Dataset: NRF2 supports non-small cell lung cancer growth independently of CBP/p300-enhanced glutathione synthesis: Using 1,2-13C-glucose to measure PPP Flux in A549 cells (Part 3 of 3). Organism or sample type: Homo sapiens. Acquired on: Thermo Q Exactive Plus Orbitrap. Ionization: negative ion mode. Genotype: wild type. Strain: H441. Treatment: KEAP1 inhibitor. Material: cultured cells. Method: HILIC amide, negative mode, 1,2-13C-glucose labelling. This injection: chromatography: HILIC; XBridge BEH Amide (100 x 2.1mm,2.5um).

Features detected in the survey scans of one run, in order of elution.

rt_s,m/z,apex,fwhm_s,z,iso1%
649,61.987,3.0e6,3,-,-
650,88.039,1.1e6,3,-,-
650,91.030,9.7e5,3,-,-
651,82.953,4.0e6,2,-,-
651,119.034,4.8e5,4,1,7
651,61.987,3.0e6,3,-,-
652,84.950,1.5e6,2,-,-
652,114.055,7.2e5,14,-,-
653,88.039,1.1e6,4,-,-
653,94.979,4.5e5,8,-,-
653,82.953,4.1e6,1,-,-
653,89.023,1.9e6,3,-,-
653,91.030,1.0e6,2,-,-
654,73.028,5.3e5,17,-,-
654,119.034,5.1e5,4,-,-
654,89.023,1.9e6,5,-,-
655,82.953,4.1e6,2,-,-
655,91.030,1.0e6,2,-,-
657,82.953,4.0e6,2,-,-
657,127.000,1.1e6,7,-,-
657,135.020,3.8e5,3,-,-
657,61.017,4.9e6,2,-,-
658,82.953,4.2e6,5,-,-
658,119.034,4.6e5,2,-,-
658,84.950,1.4e6,2,-,-
659,88.039,1.1e6,6,-,-
659,127.000,1.1e6,2,-,-
659,119.034,5.1e5,3,1,7
660,135.020,3.6e5,8,-,-
660,123.901,3.1e5,26,-,-
661,91.030,9.9e5,3,-,-
661,61.017,4.8e6,1,-,-
662,61.987,3.0e6,4,-,-
662,88.039,1.1e6,13,-,-
663,61.987,2.8e6,1,-,-
663,82.953,4.2e6,2,-,-
663,89.023,1.9e6,5,-,-
663,127.000,1.1e6,3,-,-
663,84.950,1.4e6,4,-,-
664,96.968,1.3e6,2,-,-
664,91.030,9.6e5,2,-,-
664,61.987,3.1e6,1,-,-
664,119.034,5.0e5,6,-,-
664,116.927,1.3e6,3,-,-
665,61.987,3.1e6,9,-,-
665,114.055,6.3e5,1,-,-
666,96.968,1.4e6,3,-,-
667,82.953,4.2e6,2,-,-
667,127.000,1.1e6,2,-,-
667,91.030,1.0e6,7,-,-
667,114.055,6.6e5,3,-,-
668,135.020,3.4e5,2,-,-
668,96.968,1.3e6,1,-,-
668,116.927,1.3e6,4,-,-
670,82.953,3.9e6,1,-,-
670,135.020,3.2e5,2,-,-
670,89.023,2.0e6,7,-,-
670,84.950,1.6e6,2,-,-
671,119.034,4.8e5,1,-,-
671,96.968,1.3e6,2,-,-
672,84.950,1.4e6,1,-,-
672,116.927,1.3e6,3,-,-
672,91.030,1.0e6,1,-,-
673,135.020,3.3e5,3,-,-
674,127.000,1.1e6,1,-,-
674,82.953,4.2e6,1,-,-
675,89.023,1.9e6,2,-,-
675,127.000,1.2e6,4,-,-
675,88.039,1.0e6,4,-,-
675,135.020,3.2e5,3,-,-
675,82.953,4.1e6,2,-,-
676,91.030,9.8e5,3,-,-
676,218.006,3.5e5,272,-,-
677,193.026,3.4e5,250,-,-
677,119.034,5.0e5,4,-,-
677,82.953,4.0e6,1,-,-
678,135.020,3.3e5,2,-,-
678,61.987,3.0e6,8,-,-
679,88.039,9.0e5,1,-,-
679,119.034,4.7e5,2,-,-
679,135.020,3.4e5,3,-,-
680,127.000,1.1e6,3,-,-
681,89.023,1.9e6,4,-,-
681,88.039,1.0e6,2,-,-
681,82.953,4.1e6,3,-,-
681,84.950,1.5e6,9,-,-
681,61.017,4.9e6,2,-,-
682,89.023,1.9e6,2,-,-
682,114.055,6.4e5,20,-,-
683,91.030,9.5e5,1,-,-
683,84.950,1.4e6,1,-,-
683,115.039,4.0e5,11,-,-
683,135.020,3.2e5,5,-,-
684,119.034,4.6e5,2,-,-
684,82.953,4.1e6,2,-,-
684,88.039,9.7e5,4,-,-
685,91.030,9.8e5,2,-,-
685,82.953,4.1e6,3,-,-
685,84.950,1.4e6,5,-,-
687,82.953,3.9e6,2,-,-
687,88.039,1.0e6,8,-,-
688,116.927,1.3e6,14,-,-
688,61.987,3.1e6,6,-,-
688,89.023,1.9e6,1,-,-
688,123.901,3.2e5,7,-,-
689,91.030,9.9e5,6,-,-
690,119.034,5.1e5,7,-,-
690,89.023,1.9e6,5,-,-
692,61.987,2.9e6,10,-,-
692,127.000,1.1e6,15,-,-
693,135.020,3.2e5,2,-,-
695,82.953,4.1e6,2,-,-
695,119.034,5.0e5,3,-,-
695,89.023,1.9e6,2,-,-
695,84.950,1.5e6,3,-,-
695,96.968,1.3e6,3,-,-
695,116.927,1.2e6,2,-,-
696,114.055,5.9e5,1,-,-
696,82.953,4.1e6,2,-,-
696,202.987,4.0e5,273,-,-
696,123.901,3.2e5,18,-,-
697,91.030,1.0e6,7,-,-
697,116.927,1.3e6,4,-,-
698,61.017,4.6e6,1,-,-
699,114.055,6.2e5,2,-,-
700,61.017,4.8e6,1,-,-
700,96.968,1.2e6,3,-,-
700,84.950,1.5e6,3,-,-
701,116.927,1.2e6,5,-,-
701,127.000,1.0e6,3,-,-
701,88.039,9.5e5,5,-,-
701,61.017,4.9e6,1,-,-
701,96.968,1.3e6,2,-,-
701,119.034,5.0e5,6,-,-
702,61.987,2.9e6,5,-,-
703,82.953,4.2e6,4,-,-
703,84.950,1.5e6,4,-,-
703,96.968,1.2e6,2,-,-
704,116.927,1.2e6,3,-,-
704,88.039,9.2e5,2,-,-
705,114.055,6.0e5,6,-,-
705,88.039,9.5e5,1,-,-
706,96.968,1.2e6,7,-,-
706,127.000,1.0e6,6,-,-
707,61.987,2.8e6,1,-,-
707,89.023,1.9e6,7,-,-
707,119.034,5.2e5,4,-,-
707,91.030,9.6e5,1,-,-
707,88.039,9.4e5,3,-,-
708,82.953,4.1e6,2,-,-
708,91.030,9.6e5,2,-,-
709,82.953,4.2e6,1,-,-
710,127.000,1.0e6,6,-,-
710,84.950,1.5e6,3,-,-
710,116.927,1.2e6,2,-,-
711,61.987,2.9e6,5,-,-
711,84.950,1.4e6,2,-,-
712,91.030,9.8e5,5,-,-
712,116.928,1.1e6,1,-,-
713,88.039,9.7e5,5,-,-
713,119.034,5.4e5,4,-,-
713,127.000,1.0e6,4,-,-
714,82.953,4.1e6,2,-,-
715,82.953,4.3e6,2,-,-
715,84.950,1.5e6,3,-,-
715,91.030,1.0e6,1,-,-
715,119.034,4.9e5,4,-,-
715,61.987,2.8e6,3,-,-
716,89.023,1.8e6,2,-,-
716,115.039,3.8e5,25,-,-
716,82.953,4.2e6,2,-,-
716,96.968,1.2e6,1,-,-
717,88.039,9.5e5,12,-,-
717,88.039,8.2e5,1,-,-
717,127.000,1.1e6,7,-,-
718,84.950,1.4e6,3,-,-
718,119.034,4.8e5,3,-,-
719,96.968,1.2e6,3,-,-
719,84.950,1.5e6,1,-,-
720,89.023,1.9e6,4,-,-
720,82.953,4.1e6,2,-,-
720,116.927,1.1e6,1,-,-
721,123.901,3.3e5,11,-,-
721,114.055,5.7e5,3,-,-
721,119.034,4.9e5,2,-,-
721,61.017,4.8e6,1,-,-
722,89.023,1.9e6,2,-,-
723,61.987,3.1e6,5,-,-
723,84.950,1.5e6,4,-,-
723,96.968,1.2e6,1,-,-
723,119.034,5.2e5,3,-,-
723,127.000,1.1e6,3,-,-
723,114.055,5.6e5,2,-,-
724,96.968,1.2e6,6,-,-
724,116.927,1.2e6,4,-,-
724,61.017,4.8e6,2,-,-
724,114.055,5.3e5,8,-,-
724,61.987,2.8e6,2,-,-
724,91.030,9.7e5,10,-,-
726,82.953,4.2e6,3,-,-
